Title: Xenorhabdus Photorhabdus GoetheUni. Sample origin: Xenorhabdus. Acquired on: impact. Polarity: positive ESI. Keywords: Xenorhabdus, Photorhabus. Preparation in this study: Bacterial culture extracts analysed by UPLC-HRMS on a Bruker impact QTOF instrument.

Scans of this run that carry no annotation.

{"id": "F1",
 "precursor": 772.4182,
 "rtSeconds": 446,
 "mz": [629.365, 328.128, 286.118, 245.186, 175.086, 429.176, 385.187, 367.175, 772.422, 296.125, 411.166, 572.306, 630.365, 268.108],
 "intensity": [1.00, 0.76, 0.75, 0.62, 0.52, 0.49, 0.48, 0.45, 0.41, 0.38, 0.37, 0.36, 0.34, 0.32]}

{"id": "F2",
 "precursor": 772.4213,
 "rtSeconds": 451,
 "mz": [395.171, 494.240, 159.092, 312.134, 413.182, 512.250, 130.064, 245.185, 278.113, 328.129, 286.119, 270.123, 396.174, 253.098],
 "intensity": [1.00, 0.89, 0.89, 0.58, 0.53, 0.50, 0.35, 0.30, 0.30, 0.28, 0.26, 0.25, 0.23, 0.23]}

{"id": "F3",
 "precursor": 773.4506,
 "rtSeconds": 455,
 "mz": [494.239, 395.171, 512.250, 159.091, 312.134, 413.181, 495.242, 396.174, 278.113, 665.326, 513.253, 625.334, 270.124, 245.186],
 "intensity": [1.00, 0.81, 0.51, 0.41, 0.35, 0.29, 0.28, 0.19, 0.16, 0.15, 0.15, 0.13, 0.11, 0.08]}

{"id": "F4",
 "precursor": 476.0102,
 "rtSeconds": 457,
 "mz": [476.011, 154.085, 470.007, 470.341, 171.113, 474.008, 116.069, 157.063, 385.292, 469.670, 129.101, 463.323, 472.342, 469.333],
 "intensity": [1.00, 0.13, 0.11, 0.10, 0.09, 0.06, 0.05, 0.05, 0.05, 0.05, 0.05, 0.04, 0.04, 0.04]}

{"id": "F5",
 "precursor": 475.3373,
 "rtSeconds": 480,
 "mz": [475.339, 154.085, 171.112, 340.259, 473.010, 140.067, 471.336, 472.342, 471.671, 473.349, 472.676, 269.184, 155.089, 467.362],
 "intensity": [1.00, 0.85, 0.26, 0.21, 0.18, 0.15, 0.14, 0.14, 0.14, 0.13, 0.12, 0.12, 0.11, 0.10]}

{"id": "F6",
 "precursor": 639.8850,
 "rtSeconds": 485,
 "mz": [328.186, 441.269, 133.084, 300.190, 554.347, 177.112, 638.351, 639.888, 329.186, 102.066, 172.096, 554.844, 146.093, 124.079],
 "intensity": [1.00, 0.49, 0.42, 0.34, 0.28, 0.27, 0.22, 0.21, 0.20, 0.19, 0.18, 0.17, 0.16, 0.14]}

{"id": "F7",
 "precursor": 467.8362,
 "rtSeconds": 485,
 "mz": [154.085, 122.058, 340.260, 129.101, 453.344, 227.176, 155.089, 199.180, 196.133, 114.089, 341.262, 171.114, 269.187, 142.085],
 "intensity": [1.00, 0.27, 0.25, 0.16, 0.11, 0.09, 0.08, 0.08, 0.07, 0.07, 0.06, 0.04, 0.04, 0.04]}

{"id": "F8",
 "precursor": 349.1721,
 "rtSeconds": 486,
 "mz": [349.172, 233.089, 154.085, 95.084, 129.102, 208.094, 122.059, 129.069, 234.076, 257.197, 219.050, 109.100, 252.086, 151.087],
 "intensity": [1.00, 0.94, 0.62, 0.51, 0.50, 0.38, 0.30, 0.26, 0.22, 0.20, 0.20, 0.18, 0.18, 0.17]}

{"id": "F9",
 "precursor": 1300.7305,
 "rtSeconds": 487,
 "mz": [1300.731, 861.542, 681.876, 411.140, 945.226, 356.118, 668.322, 473.280, 652.452, 692.407, 993.049, 685.813, 732.014, 786.744],
 "intensity": [1.00, 0.10, 0.09, 0.09, 0.08, 0.08, 0.08, 0.07, 0.07, 0.07, 0.07, 0.07, 0.06, 0.06]}

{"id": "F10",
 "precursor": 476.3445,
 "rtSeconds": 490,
 "mz": [129.101, 154.085, 157.064, 129.069, 257.198, 122.059, 476.346, 174.090, 171.112, 385.294, 463.321, 426.979, 470.342, 470.010],
 "intensity": [1.00, 0.94, 0.52, 0.34, 0.34, 0.27, 0.24, 0.21, 0.14, 0.14, 0.14, 0.13, 0.12, 0.11]}

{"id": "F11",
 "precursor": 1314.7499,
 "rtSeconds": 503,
 "mz": [1314.750, 329.185, 370.233, 428.249, 596.402, 725.428, 610.413, 642.391, 483.321, 342.199, 384.247, 743.423, 541.340, 429.251],
 "intensity": [1.00, 0.08, 0.07, 0.06, 0.05, 0.05, 0.04, 0.04, 0.04, 0.04, 0.04, 0.04, 0.03, 0.03]}

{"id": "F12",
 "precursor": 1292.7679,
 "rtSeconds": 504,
 "mz": [1292.766, 725.419, 342.203, 455.287, 838.502, 642.381, 329.183, 707.412, 314.206, 951.581, 243.133, 428.251, 330.185, 456.286],
 "intensity": [1.00, 0.83, 0.72, 0.66, 0.46, 0.42, 0.38, 0.29, 0.26, 0.22, 0.18, 0.18, 0.17, 0.17]}

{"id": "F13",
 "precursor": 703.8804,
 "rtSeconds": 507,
 "mz": [133.085, 177.112, 124.080, 102.066, 699.406, 191.128, 168.107, 197.128, 703.886, 146.093, 129.088, 109.074, 175.115, 235.155],
 "intensity": [1.00, 0.46, 0.33, 0.28, 0.22, 0.22, 0.22, 0.21, 0.20, 0.19, 0.18, 0.18, 0.17, 0.15]}

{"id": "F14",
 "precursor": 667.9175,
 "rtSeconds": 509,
 "mz": [133.085, 329.182, 384.248, 497.332, 177.113, 267.169, 428.248, 124.079, 146.092, 187.107, 102.066, 285.181, 131.088, 356.253],
 "intensity": [1.00, 0.86, 0.71, 0.58, 0.55, 0.41, 0.33, 0.32, 0.29, 0.27, 0.26, 0.23, 0.20, 0.20]}

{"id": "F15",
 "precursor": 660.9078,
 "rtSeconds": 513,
 "mz": [133.084, 177.112, 124.080, 146.092, 131.087, 102.066, 175.114, 153.100, 147.100, 168.107, 129.089, 370.232, 221.138, 109.074],
 "intensity": [1.00, 0.52, 0.41, 0.35, 0.32, 0.26, 0.23, 0.23, 0.22, 0.20, 0.14, 0.14, 0.13, 0.13]}

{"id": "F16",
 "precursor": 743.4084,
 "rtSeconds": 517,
 "mz": [133.085, 177.112, 230.247, 131.088, 212.236, 146.092, 175.116, 153.101, 129.090, 147.101, 103.073, 705.917, 101.058, 224.237],
 "intensity": [1.00, 0.33, 0.32, 0.31, 0.28, 0.24, 0.21, 0.18, 0.17, 0.16, 0.15, 0.15, 0.15, 0.15]}

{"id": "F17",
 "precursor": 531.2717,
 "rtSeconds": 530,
 "mz": [119.084, 133.063, 120.087, 263.127, 133.085, 135.079, 131.087, 102.066, 177.111, 109.074, 118.085, 154.086, 124.079, 147.100],
 "intensity": [1.00, 0.13, 0.10, 0.09, 0.09, 0.05, 0.04, 0.04, 0.04, 0.03, 0.03, 0.03, 0.03, 0.02]}

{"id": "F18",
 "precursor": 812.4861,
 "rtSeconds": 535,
 "mz": [133.084, 177.113, 124.079, 109.073, 102.066, 101.058, 129.089, 168.106, 624.367, 643.380, 146.091, 437.190, 103.075, 164.095],
 "intensity": [1.00, 0.64, 0.36, 0.32, 0.32, 0.28, 0.28, 0.24, 0.23, 0.23, 0.20, 0.20, 0.18, 0.18]}

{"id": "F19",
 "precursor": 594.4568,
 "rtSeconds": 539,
 "mz": [133.085, 177.112, 124.079, 102.066, 325.188, 109.074, 129.100, 131.087, 146.092, 103.074, 243.180, 153.100, 291.204, 594.457],
 "intensity": [1.00, 0.41, 0.41, 0.35, 0.29, 0.29, 0.26, 0.24, 0.21, 0.18, 0.14, 0.14, 0.13, 0.12]}

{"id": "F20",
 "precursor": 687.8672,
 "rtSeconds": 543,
 "mz": [687.871, 683.394, 683.896, 133.085, 684.399, 177.111, 665.855, 665.354, 102.065, 147.099, 131.087, 187.109, 643.828, 682.899],
 "intensity": [1.00, 0.66, 0.48, 0.31, 0.16, 0.14, 0.12, 0.12, 0.08, 0.08, 0.07, 0.07, 0.06, 0.06]}

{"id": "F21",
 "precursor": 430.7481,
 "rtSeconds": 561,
 "mz": [301.154, 190.122, 120.079, 218.117, 217.154, 169.134, 302.158, 197.128, 420.229, 191.126, 302.185, 199.144, 319.166, 121.083],
 "intensity": [1.00, 0.98, 0.82, 0.44, 0.31, 0.26, 0.19, 0.18, 0.13, 0.13, 0.10, 0.09, 0.09, 0.08]}

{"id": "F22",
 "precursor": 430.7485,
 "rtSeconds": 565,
 "mz": [190.122, 301.155, 120.079, 217.155, 218.118, 302.158, 169.133, 330.181, 119.084, 191.126, 420.231, 183.113, 197.129, 319.165],
 "intensity": [1.00, 0.91, 0.88, 0.32, 0.31, 0.25, 0.23, 0.17, 0.16, 0.14, 0.13, 0.12, 0.12, 0.12]}

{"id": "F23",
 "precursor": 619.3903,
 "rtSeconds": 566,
 "mz": [133.085, 384.249, 267.170, 177.112, 497.331, 285.181, 147.101, 153.100, 214.143, 102.065, 616.409, 512.823, 356.254, 124.079],
 "intensity": [1.00, 0.79, 0.66, 0.60, 0.46, 0.35, 0.28, 0.26, 0.26, 0.26, 0.26, 0.24, 0.22, 0.21]}

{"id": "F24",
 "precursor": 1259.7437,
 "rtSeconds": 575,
 "mz": [1259.751, 1238.759, 497.327, 267.169, 628.363, 1024.618, 284.201, 854.491, 854.533, 656.356, 629.367, 1237.771, 498.340, 742.446],
 "intensity": [1.00, 0.12, 0.10, 0.08, 0.08, 0.07, 0.07, 0.07, 0.06, 0.06, 0.06, 0.06, 0.06, 0.06]}

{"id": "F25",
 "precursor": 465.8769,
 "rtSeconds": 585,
 "mz": [114.090, 340.258, 142.085, 227.174, 392.181, 379.342, 362.315, 199.183, 187.144, 341.261, 393.181, 129.101, 393.685, 308.269],
 "intensity": [1.00, 0.83, 0.75, 0.68, 0.54, 0.45, 0.41, 0.38, 0.34, 0.27, 0.23, 0.19, 0.19, 0.18]}

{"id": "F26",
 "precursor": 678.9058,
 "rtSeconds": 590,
 "mz": [384.249, 267.170, 678.910, 285.181, 497.332, 572.342, 356.254, 385.251, 667.919, 214.144, 268.173, 143.117, 561.850, 572.841],
 "intensity": [1.00, 0.82, 0.50, 0.46, 0.37, 0.24, 0.22, 0.20, 0.17, 0.16, 0.16, 0.13, 0.11, 0.11]}

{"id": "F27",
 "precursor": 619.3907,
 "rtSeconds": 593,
 "mz": [384.250, 267.170, 285.181, 497.332, 356.255, 512.826, 268.173, 196.133, 214.144, 619.389, 133.085, 610.353, 143.116, 498.336],
 "intensity": [1.00, 0.97, 0.56, 0.39, 0.31, 0.24, 0.22, 0.18, 0.18, 0.18, 0.17, 0.16, 0.16, 0.15]}

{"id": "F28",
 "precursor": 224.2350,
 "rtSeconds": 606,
 "mz": [95.084, 165.055, 224.237, 121.062, 132.043, 123.116, 149.023, 109.063, 97.105, 116.947, 116.968, 166.054, 163.042, 150.018],
 "intensity": [1.00, 0.39, 0.37, 0.36, 0.30, 0.25, 0.20, 0.19, 0.18, 0.18, 0.18, 0.17, 0.16, 0.16]}

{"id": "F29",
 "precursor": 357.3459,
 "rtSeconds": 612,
 "mz": [226.252, 354.239, 129.101, 95.083, 105.033, 244.262, 132.100, 227.255, 282.280, 108.088, 357.349, 355.238, 139.106, 109.100],
 "intensity": [1.00, 0.48, 0.36, 0.29, 0.28, 0.22, 0.19, 0.18, 0.17, 0.15, 0.14, 0.14, 0.13, 0.13]}

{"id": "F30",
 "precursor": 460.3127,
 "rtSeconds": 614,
 "mz": [460.314, 193.095, 178.071, 119.084, 129.102, 185.076, 202.960, 179.073, 123.116, 107.964, 441.303, 400.244, 194.101, 223.143],
 "intensity": [1.00, 0.45, 0.30, 0.12, 0.06, 0.05, 0.05, 0.04, 0.03, 0.03, 0.03, 0.03, 0.03, 0.02]}

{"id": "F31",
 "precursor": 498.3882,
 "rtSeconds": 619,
 "mz": [242.247, 224.236, 306.243, 355.331, 239.137, 417.229, 195.110, 213.074, 240.141, 212.115, 225.241, 481.385, 359.126, 211.144],
 "intensity": [1.00, 0.46, 0.37, 0.29, 0.22, 0.18, 0.16, 0.14, 0.13, 0.13, 0.13, 0.11, 0.11, 0.11]}

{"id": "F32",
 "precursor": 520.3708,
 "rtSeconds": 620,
 "mz": [520.369, 129.100, 306.239, 517.337, 154.086, 282.276, 371.168, 340.265, 284.262, 264.262, 257.197, 492.808, 198.221, 490.553],
 "intensity": [1.00, 0.38, 0.24, 0.21, 0.20, 0.19, 0.19, 0.19, 0.18, 0.17, 0.16, 0.16, 0.15, 0.15]}

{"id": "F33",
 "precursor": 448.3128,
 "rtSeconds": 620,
 "mz": [119.084, 135.079, 107.084, 448.315, 120.088, 433.173, 178.071, 193.094, 111.043, 171.113, 136.083, 371.159, 129.106, 220.972],
 "intensity": [1.00, 0.23, 0.16, 0.11, 0.07, 0.06, 0.04, 0.03, 0.03, 0.03, 0.03, 0.02, 0.02, 0.02]}

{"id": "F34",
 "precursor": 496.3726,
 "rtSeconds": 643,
 "mz": [414.258, 239.138, 415.261, 176.067, 266.284, 419.358, 237.156, 353.320, 467.658, 218.077, 170.052, 341.318, 369.814, 397.206],
 "intensity": [1.00, 0.57, 0.47, 0.40, 0.33, 0.26, 0.24, 0.22, 0.20, 0.19, 0.17, 0.15, 0.15, 0.15]}

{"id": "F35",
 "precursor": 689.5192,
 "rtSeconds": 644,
 "mz": [392.276, 393.280, 320.254, 395.275, 414.262, 129.100, 380.276, 133.085, 415.261, 279.193, 396.316, 243.153, 482.249, 686.256],
 "intensity": [1.00, 0.19, 0.13, 0.11, 0.06, 0.05, 0.05, 0.04, 0.03, 0.03, 0.03, 0.03, 0.03, 0.02]}

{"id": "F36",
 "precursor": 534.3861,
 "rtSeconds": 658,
 "mz": [534.386, 308.257, 532.371, 395.275, 309.257, 490.364, 340.261, 184.889, 101.073, 528.387, 107.964, 213.118, 400.288, 524.049],
 "intensity": [1.00, 0.53, 0.20, 0.16, 0.15, 0.15, 0.13, 0.12, 0.12, 0.11, 0.10, 0.09, 0.09, 0.09]}

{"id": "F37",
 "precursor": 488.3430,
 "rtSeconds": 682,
 "mz": [488.345, 193.093, 178.070, 185.078, 133.086, 129.102, 105.031, 193.076, 486.380, 155.097, 478.691, 271.226, 267.165, 120.001],
 "intensity": [1.00, 0.42, 0.27, 0.21, 0.16, 0.09, 0.08, 0.08, 0.07, 0.07, 0.07, 0.06, 0.06, 0.06]}

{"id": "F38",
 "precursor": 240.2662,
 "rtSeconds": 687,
 "mz": [240.269, 105.068, 103.052, 95.083, 131.970, 159.994, 98.060, 110.058, 111.118, 171.982, 198.082, 158.983, 113.961, 153.069],
 "intensity": [1.00, 0.22, 0.06, 0.05, 0.05, 0.04, 0.04, 0.04, 0.04, 0.04, 0.04, 0.03, 0.03, 0.03]}

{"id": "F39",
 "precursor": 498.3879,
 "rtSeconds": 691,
 "mz": [158.963, 226.952, 212.237, 355.326, 184.889, 252.877, 212.091, 334.271, 176.127, 239.142, 213.245, 207.045, 140.090, 448.377],
 "intensity": [1.00, 0.89, 0.79, 0.76, 0.56, 0.44, 0.39, 0.36, 0.36, 0.35, 0.28, 0.27, 0.26, 0.26]}

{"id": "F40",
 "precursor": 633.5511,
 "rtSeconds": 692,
 "mz": [226.952, 548.404, 158.966, 334.271, 549.413, 129.985, 322.267, 178.115, 558.075, 370.218, 226.976, 380.887, 540.316, 562.386],
 "intensity": [1.00, 0.90, 0.47, 0.40, 0.39, 0.36, 0.27, 0.23, 0.23, 0.22, 0.22, 0.21, 0.21, 0.21]}

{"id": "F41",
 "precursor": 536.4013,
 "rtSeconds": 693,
 "mz": [536.402, 238.253, 492.378, 297.142, 282.278, 518.355, 256.274, 492.339, 129.104, 154.097, 533.393, 493.384, 140.028, 185.080],
 "intensity": [1.00, 0.06, 0.05, 0.04, 0.04, 0.04, 0.03, 0.03, 0.03, 0.03, 0.03, 0.03, 0.03, 0.03]}

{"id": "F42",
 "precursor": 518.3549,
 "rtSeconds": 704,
 "mz": [212.237, 296.296, 518.357, 515.383, 384.289, 516.387, 291.167, 157.083, 297.297, 348.286, 259.142, 280.299, 213.239, 133.087],
 "intensity": [1.00, 0.95, 0.46, 0.45, 0.25, 0.22, 0.19, 0.18, 0.15, 0.15, 0.11, 0.10, 0.09, 0.09]}

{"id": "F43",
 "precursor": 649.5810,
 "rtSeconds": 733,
 "mz": [336.287, 337.289, 226.953, 338.292, 158.964, 243.939],
 "intensity": [1.00, 0.24, 0.12, 0.04, 0.04, 0.02]}

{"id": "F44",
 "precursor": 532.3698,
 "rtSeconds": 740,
 "mz": [532.371, 291.167, 259.142, 194.078, 416.287, 176.067, 391.293, 276.144, 292.171, 175.084, 260.146, 435.283, 392.297, 385.248],
 "intensity": [1.00, 0.30, 0.25, 0.15, 0.13, 0.08, 0.05, 0.04, 0.04, 0.04, 0.03, 0.03, 0.02, 0.02]}

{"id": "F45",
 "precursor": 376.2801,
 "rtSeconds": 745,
 "mz": [376.282, 306.317, 374.352, 166.008, 238.259, 121.100, 232.072, 158.964, 95.083, 129.103, 195.123, 269.065, 288.238, 313.192],
 "intensity": [1.00, 0.11, 0.10, 0.08, 0.08, 0.06, 0.06, 0.06, 0.06, 0.06, 0.06, 0.06, 0.06, 0.06]}

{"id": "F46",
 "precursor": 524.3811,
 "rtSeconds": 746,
 "mz": [359.244, 359.746, 240.130, 360.242, 360.744, 241.126, 357.745, 358.746, 241.021, 133.086, 358.242, 361.241, 239.234, 177.113],
 "intensity": [1.00, 0.50, 0.43, 0.40, 0.23, 0.15, 0.15, 0.11, 0.11, 0.11, 0.10, 0.09, 0.08, 0.07]}

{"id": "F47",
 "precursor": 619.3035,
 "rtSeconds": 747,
 "mz": [619.307, 119.084, 617.393, 120.087, 601.289, 553.253, 602.295, 117.090, 617.472, 312.171, 554.258, 214.099, 239.228, 129.987],
 "intensity": [1.00, 0.18, 0.08, 0.06, 0.04, 0.04, 0.03, 0.02, 0.02, 0.02, 0.02, 0.02, 0.02, 0.02]}

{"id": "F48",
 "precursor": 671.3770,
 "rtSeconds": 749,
 "mz": [141.112, 112.086, 119.084, 531.274, 142.114, 133.084, 98.069, 532.276, 263.128, 177.112, 459.281, 133.063, 120.088, 113.089],
 "intensity": [1.00, 0.21, 0.20, 0.12, 0.06, 0.06, 0.04, 0.04, 0.04, 0.03, 0.03, 0.03, 0.02, 0.02]}

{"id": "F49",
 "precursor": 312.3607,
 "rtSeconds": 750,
 "mz": [312.362, 133.063, 254.870, 175.034, 105.066, 182.883, 176.036, 210.046, 110.953, 297.786, 103.074, 121.983, 185.886, 203.148],
 "intensity": [1.00, 0.21, 0.12, 0.10, 0.08, 0.08, 0.08, 0.08, 0.07, 0.07, 0.07, 0.07, 0.07, 0.07]}

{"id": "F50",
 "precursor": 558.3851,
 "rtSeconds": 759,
 "mz": [558.387, 291.167, 259.142, 194.079, 442.303, 176.068, 175.084, 417.309, 292.171, 443.306, 276.145, 411.260, 252.266, 399.358],
 "intensity": [1.00, 0.25, 0.21, 0.13, 0.09, 0.05, 0.04, 0.04, 0.03, 0.03, 0.03, 0.02, 0.02, 0.02]}

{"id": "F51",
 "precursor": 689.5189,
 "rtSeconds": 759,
 "mz": [354.269, 353.266, 226.952, 355.272, 359.243, 524.381, 295.118, 360.244, 359.746, 239.234, 541.313, 356.276, 407.244, 675.395],
 "intensity": [1.00, 0.60, 0.58, 0.57, 0.20, 0.16, 0.14, 0.14, 0.13, 0.12, 0.11, 0.10, 0.10, 0.09]}

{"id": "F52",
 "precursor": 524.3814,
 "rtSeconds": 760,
 "mz": [359.242, 154.084, 360.242, 353.266, 360.743, 327.199, 477.172, 107.965, 129.986, 239.239, 359.743, 479.242, 240.127, 421.142],
 "intensity": [1.00, 0.88, 0.71, 0.58, 0.36, 0.35, 0.30, 0.28, 0.28, 0.27, 0.27, 0.23, 0.19, 0.18]}

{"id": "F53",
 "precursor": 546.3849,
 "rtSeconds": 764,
 "mz": [546.387, 291.167, 259.142, 194.079, 430.304, 176.068, 405.308, 292.171, 175.084, 276.144, 431.305, 449.299, 260.143, 399.262],
 "intensity": [1.00, 0.25, 0.21, 0.13, 0.12, 0.07, 0.04, 0.04, 0.03, 0.03, 0.02, 0.02, 0.02, 0.02]}

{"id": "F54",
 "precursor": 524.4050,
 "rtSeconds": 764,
 "mz": [154.085, 122.059, 269.185, 155.089, 377.279, 165.065, 492.381],
 "intensity": [1.00, 0.16, 0.11, 0.09, 0.06, 0.04, 0.02]}

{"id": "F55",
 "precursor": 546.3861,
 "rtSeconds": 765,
 "mz": [546.387, 291.167, 259.141, 194.078, 430.303, 176.068, 119.084, 175.084, 276.144, 405.307, 449.299, 292.171, 260.145, 431.304],
 "intensity": [1.00, 0.24, 0.16, 0.12, 0.10, 0.06, 0.04, 0.04, 0.04, 0.04, 0.03, 0.03, 0.03, 0.02]}

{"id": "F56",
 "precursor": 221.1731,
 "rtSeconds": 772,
 "mz": [95.084, 96.937, 97.944, 114.948, 137.965, 131.084, 119.085, 124.942, 103.053, 105.046, 138.969, 107.083, 142.015, 183.857],
 "intensity": [1.00, 0.43, 0.42, 0.39, 0.36, 0.33, 0.32, 0.27, 0.24, 0.23, 0.23, 0.21, 0.21, 0.21]}

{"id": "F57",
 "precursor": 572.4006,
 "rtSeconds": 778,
 "mz": [572.403, 291.167, 259.141, 194.078, 176.068, 305.183, 456.319, 273.157, 175.084, 276.143, 431.323, 260.143, 442.304, 292.171],
 "intensity": [1.00, 0.19, 0.15, 0.12, 0.09, 0.07, 0.07, 0.05, 0.04, 0.03, 0.03, 0.03, 0.03, 0.03]}

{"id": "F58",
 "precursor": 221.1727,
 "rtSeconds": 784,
 "mz": [96.936, 137.962, 141.933, 95.083, 97.942, 114.945, 165.972, 105.068, 97.100, 159.946, 107.083, 155.980, 132.959, 109.969],
 "intensity": [1.00, 0.90, 0.49, 0.41, 0.29, 0.26, 0.23, 0.21, 0.20, 0.20, 0.18, 0.16, 0.16, 0.15]}

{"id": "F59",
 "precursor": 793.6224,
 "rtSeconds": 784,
 "mz": [221.174, 250.177, 266.173, 222.179, 362.302, 408.307, 220.166, 251.181, 206.151, 178.121, 150.088, 164.103, 409.310, 249.170],
 "intensity": [1.00, 0.81, 0.26, 0.17, 0.15, 0.12, 0.09, 0.08, 0.08, 0.06, 0.05, 0.04, 0.04, 0.04]}

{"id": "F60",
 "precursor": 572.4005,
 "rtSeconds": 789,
 "mz": [572.403, 291.167, 259.142, 194.079, 456.318, 176.068, 175.084, 431.324, 276.144, 260.144, 457.321, 292.169, 475.314, 305.183],
 "intensity": [1.00, 0.23, 0.20, 0.12, 0.08, 0.07, 0.04, 0.04, 0.04, 0.03, 0.02, 0.02, 0.02, 0.02]}

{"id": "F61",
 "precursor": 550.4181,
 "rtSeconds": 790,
 "mz": [154.085, 122.059, 269.187, 155.088, 165.066, 403.295, 156.088, 138.055],
 "intensity": [1.00, 0.14, 0.14, 0.09, 0.04, 0.03, 0.02, 0.02]}

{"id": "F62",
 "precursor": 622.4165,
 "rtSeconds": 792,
 "mz": [622.419, 305.183, 273.157, 194.079, 176.068, 492.320, 467.325, 493.322, 306.187, 290.160, 511.317, 619.305, 175.085, 461.283],
 "intensity": [1.00, 0.30, 0.23, 0.12, 0.09, 0.07, 0.05, 0.04, 0.04, 0.03, 0.03, 0.03, 0.03, 0.03]}

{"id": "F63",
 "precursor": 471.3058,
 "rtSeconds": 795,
 "mz": [158.964, 129.986, 197.976, 100.081, 135.002, 200.954, 384.300, 340.934, 304.048, 332.813, 165.088, 353.950, 194.980, 239.140],
 "intensity": [1.00, 0.90, 0.65, 0.55, 0.51, 0.50, 0.48, 0.46, 0.42, 0.40, 0.39, 0.39, 0.38, 0.37]}

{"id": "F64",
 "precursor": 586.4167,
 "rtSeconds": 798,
 "mz": [586.418, 305.183, 273.157, 194.080, 456.321, 176.068, 431.324, 290.161, 175.083, 306.185, 226.953, 274.160, 133.084, 457.323],
 "intensity": [1.00, 0.23, 0.18, 0.16, 0.10, 0.07, 0.05, 0.04, 0.04, 0.04, 0.03, 0.03, 0.02, 0.02]}

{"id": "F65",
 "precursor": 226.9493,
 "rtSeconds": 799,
 "mz": [96.936, 126.965, 97.943, 118.966, 165.054, 113.938, 124.942, 125.948, 114.952, 95.084, 179.044, 127.974, 117.976, 159.946],
 "intensity": [1.00, 0.43, 0.38, 0.36, 0.23, 0.22, 0.21, 0.21, 0.20, 0.19, 0.18, 0.17, 0.17, 0.16]}

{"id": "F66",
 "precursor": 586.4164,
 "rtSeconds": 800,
 "mz": [586.418, 305.184, 273.155, 194.076, 154.084, 456.321, 266.285, 176.068, 226.952, 269.184, 243.942, 133.085, 175.082, 158.965],
 "intensity": [1.00, 0.17, 0.14, 0.13, 0.12, 0.08, 0.08, 0.07, 0.06, 0.05, 0.05, 0.05, 0.05, 0.04]}

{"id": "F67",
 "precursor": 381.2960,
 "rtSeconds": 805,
 "mz": [381.297, 141.111, 252.270, 107.966, 109.100, 342.310, 97.100, 96.084, 245.158, 175.034, 95.083, 368.385, 195.121, 229.109],
 "intensity": [1.00, 0.14, 0.14, 0.13, 0.13, 0.13, 0.09, 0.09, 0.09, 0.08, 0.07, 0.07, 0.07, 0.07]}

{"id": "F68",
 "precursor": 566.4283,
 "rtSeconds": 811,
 "mz": [154.085, 387.276, 269.186, 388.276, 387.777, 254.145, 226.951, 564.434, 283.202, 388.777, 155.088, 417.312, 389.272, 362.923],
 "intensity": [1.00, 0.52, 0.37, 0.24, 0.23, 0.16, 0.15, 0.15, 0.11, 0.10, 0.09, 0.09, 0.08, 0.06]}

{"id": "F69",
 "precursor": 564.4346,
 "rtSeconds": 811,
 "mz": [154.084, 226.950, 269.184, 155.087, 387.274, 254.143, 122.058, 388.282, 387.779, 158.964, 165.066, 417.311, 362.928, 545.468],
 "intensity": [1.00, 0.23, 0.17, 0.16, 0.12, 0.11, 0.09, 0.09, 0.08, 0.08, 0.06, 0.06, 0.05, 0.05]}

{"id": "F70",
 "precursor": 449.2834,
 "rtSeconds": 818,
 "mz": [381.296, 382.296, 133.085, 381.361, 177.111, 416.365, 340.369, 171.135, 227.085, 278.127, 246.127, 143.060, 159.138, 326.253],
 "intensity": [1.00, 0.24, 0.20, 0.20, 0.12, 0.12, 0.12, 0.11, 0.11, 0.11, 0.11, 0.10, 0.10, 0.10]}

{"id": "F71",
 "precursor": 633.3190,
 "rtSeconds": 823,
 "mz": [633.321, 119.084, 226.951, 120.086, 291.168, 613.341, 612.347, 362.921, 315.180, 580.307, 158.964, 141.113, 161.009, 243.085],
 "intensity": [1.00, 0.93, 0.40, 0.20, 0.13, 0.10, 0.10, 0.08, 0.08, 0.08, 0.08, 0.07, 0.07, 0.07]}

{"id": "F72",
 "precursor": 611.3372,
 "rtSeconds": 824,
 "mz": [119.084, 609.344, 544.203, 133.083, 329.232, 283.261, 463.299, 545.199, 608.424, 595.482, 341.305, 184.886, 415.250, 154.086],
 "intensity": [1.00, 0.75, 0.47, 0.47, 0.45, 0.34, 0.30, 0.26, 0.22, 0.21, 0.19, 0.19, 0.19, 0.18]}

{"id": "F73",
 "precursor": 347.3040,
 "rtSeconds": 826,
 "mz": [347.304, 137.106, 263.247, 319.312, 129.986, 179.117, 152.092, 318.265, 138.076, 122.082, 194.141, 264.253, 151.087, 137.068],
 "intensity": [1.00, 0.25, 0.15, 0.12, 0.08, 0.07, 0.07, 0.06, 0.06, 0.05, 0.05, 0.05, 0.04, 0.04]}

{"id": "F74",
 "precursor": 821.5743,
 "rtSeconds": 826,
 "mz": [141.112, 119.084, 112.085, 681.470, 722.498, 142.115, 682.474, 723.502, 98.069, 120.088, 679.455, 146.095, 133.064, 135.079],
 "intensity": [1.00, 0.66, 0.29, 0.16, 0.15, 0.08, 0.07, 0.06, 0.06, 0.05, 0.04, 0.03, 0.03, 0.03]}

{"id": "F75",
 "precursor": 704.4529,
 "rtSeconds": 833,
 "mz": [704.458, 119.084, 120.088, 226.952, 683.478, 121.091, 158.964, 135.079, 414.328, 362.926, 129.054, 430.911, 130.056, 684.480],
 "intensity": [1.00, 0.42, 0.16, 0.10, 0.04, 0.03, 0.02, 0.02, 0.02, 0.02, 0.02, 0.01, 0.01, 0.01]}

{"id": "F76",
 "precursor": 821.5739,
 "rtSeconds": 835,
 "mz": [141.112, 119.084, 112.085, 681.472, 722.499, 723.501, 682.476, 142.115, 120.087, 98.069, 679.457, 146.095, 588.425, 133.064],
 "intensity": [1.00, 0.56, 0.29, 0.16, 0.15, 0.07, 0.07, 0.06, 0.06, 0.05, 0.05, 0.03, 0.03, 0.03]}

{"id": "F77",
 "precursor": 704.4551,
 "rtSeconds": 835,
 "mz": [704.458, 119.084, 120.088, 226.951, 683.478, 135.079, 158.964, 129.053, 111.043, 121.091, 569.380],
 "intensity": [1.00, 0.38, 0.18, 0.06, 0.03, 0.02, 0.02, 0.02, 0.02, 0.01, 0.01]}

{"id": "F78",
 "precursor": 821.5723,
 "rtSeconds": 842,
 "mz": [141.112, 119.084, 112.085, 681.471, 722.499, 682.474, 142.115, 723.502, 120.088, 98.070, 146.095, 679.455, 133.064, 111.042],
 "intensity": [1.00, 0.54, 0.32, 0.15, 0.13, 0.07, 0.07, 0.06, 0.06, 0.05, 0.04, 0.03, 0.03, 0.03]}

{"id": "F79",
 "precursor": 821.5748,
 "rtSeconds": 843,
 "mz": [141.112, 119.084, 112.085, 722.499, 681.471, 723.502, 682.475, 142.115, 98.069, 679.457, 120.087, 133.063, 146.095, 547.399],
 "intensity": [1.00, 0.53, 0.32, 0.15, 0.15, 0.08, 0.07, 0.07, 0.05, 0.05, 0.04, 0.04, 0.03, 0.03]}

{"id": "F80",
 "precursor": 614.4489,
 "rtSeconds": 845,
 "mz": [614.449, 305.183, 273.157, 194.077, 176.068, 484.350, 175.084, 459.356, 290.157, 597.502, 274.161, 226.954, 329.243, 161.045],
 "intensity": [1.00, 0.28, 0.26, 0.13, 0.09, 0.08, 0.08, 0.06, 0.06, 0.06, 0.05, 0.04, 0.04, 0.04]}

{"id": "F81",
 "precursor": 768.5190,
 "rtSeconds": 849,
 "mz": [768.525, 653.425, 329.242, 654.427, 455.226, 291.165, 537.341, 385.244, 456.219, 512.342, 553.303, 397.234, 133.085, 330.248],
 "intensity": [1.00, 0.40, 0.19, 0.16, 0.14, 0.12, 0.09, 0.07, 0.07, 0.06, 0.06, 0.05, 0.05, 0.05]}

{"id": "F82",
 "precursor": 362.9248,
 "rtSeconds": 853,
 "mz": [158.964, 226.949, 184.890, 361.150, 105.033, 241.124, 151.095, 349.293, 147.005, 117.055, 199.092, 96.076, 210.879, 181.016],
 "intensity": [1.00, 0.30, 0.18, 0.11, 0.09, 0.05, 0.05, 0.04, 0.04, 0.04, 0.04, 0.04, 0.04, 0.04]}

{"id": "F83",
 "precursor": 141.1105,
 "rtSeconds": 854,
 "mz": [112.084, 131.961, 141.111, 116.969, 98.069, 121.966, 96.956, 103.952, 105.067, 132.965, 120.043, 129.015, 126.965, 113.086],
 "intensity": [1.00, 0.41, 0.34, 0.30, 0.26, 0.25, 0.13, 0.13, 0.13, 0.12, 0.12, 0.09, 0.09, 0.05]}

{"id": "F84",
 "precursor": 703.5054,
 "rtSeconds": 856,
 "mz": [226.951, 133.084, 361.327, 430.914, 703.509, 362.925, 177.112, 360.323, 221.138, 119.083, 362.330, 188.102, 155.099, 294.938],
 "intensity": [1.00, 0.55, 0.46, 0.39, 0.37, 0.33, 0.30, 0.28, 0.19, 0.18, 0.14, 0.11, 0.11, 0.11]}

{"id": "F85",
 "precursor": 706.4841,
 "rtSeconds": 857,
 "mz": [226.952, 133.084, 158.965, 703.455, 362.928, 177.113, 430.912, 166.090, 221.138, 704.464, 294.937, 205.106, 188.103, 232.128],
 "intensity": [1.00, 0.41, 0.27, 0.26, 0.25, 0.20, 0.12, 0.12, 0.11, 0.10, 0.10, 0.09, 0.09, 0.07]}

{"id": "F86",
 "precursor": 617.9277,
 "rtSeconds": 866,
 "mz": [226.951, 133.084, 158.964, 615.581, 177.111, 129.986, 239.147, 242.925, 205.106, 117.052, 124.079, 107.964, 265.962, 141.167],
 "intensity": [1.00, 0.77, 0.71, 0.68, 0.41, 0.39, 0.33, 0.25, 0.22, 0.21, 0.21, 0.15, 0.15, 0.15]}

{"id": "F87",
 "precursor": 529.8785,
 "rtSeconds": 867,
 "mz": [133.085, 521.366, 177.111, 518.891, 529.879, 226.951, 188.102, 166.089, 144.076, 521.867, 395.226, 210.117, 221.138, 519.392],
 "intensity": [1.00, 0.77, 0.73, 0.66, 0.53, 0.52, 0.46, 0.46, 0.44, 0.34, 0.31, 0.30, 0.27, 0.27]}

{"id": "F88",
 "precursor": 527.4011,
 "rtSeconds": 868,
 "mz": [524.503, 525.506, 133.085, 506.492, 177.112, 521.367, 518.891, 464.482, 226.951, 144.076, 527.403, 327.202, 384.236, 166.089],
 "intensity": [1.00, 0.38, 0.23, 0.18, 0.16, 0.13, 0.13, 0.12, 0.08, 0.07, 0.07, 0.06, 0.06, 0.06]}

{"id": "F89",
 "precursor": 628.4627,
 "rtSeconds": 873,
 "mz": [628.465, 495.265, 607.391, 551.329, 625.305, 439.203, 305.183, 496.267, 608.395, 119.084, 273.157, 552.332, 194.077, 175.033],
 "intensity": [1.00, 0.59, 0.41, 0.34, 0.34, 0.30, 0.30, 0.28, 0.26, 0.26, 0.15, 0.14, 0.14, 0.12]}

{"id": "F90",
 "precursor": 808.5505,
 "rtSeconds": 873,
 "mz": [141.112, 226.950, 808.557, 265.962, 112.085, 129.985, 216.921, 119.084, 158.963, 362.927, 183.089, 419.349, 671.407, 218.919],
 "intensity": [1.00, 0.75, 0.74, 0.66, 0.51, 0.36, 0.35, 0.32, 0.31, 0.21, 0.18, 0.18, 0.16, 0.15]}

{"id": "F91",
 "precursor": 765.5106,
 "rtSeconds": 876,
 "mz": [141.112, 119.084, 112.085, 666.436, 625.408, 226.950, 142.114, 98.069, 667.437, 626.411, 623.391, 120.087, 158.963, 532.362],
 "intensity": [1.00, 0.38, 0.23, 0.13, 0.12, 0.07, 0.06, 0.05, 0.05, 0.04, 0.04, 0.04, 0.02, 0.02]}
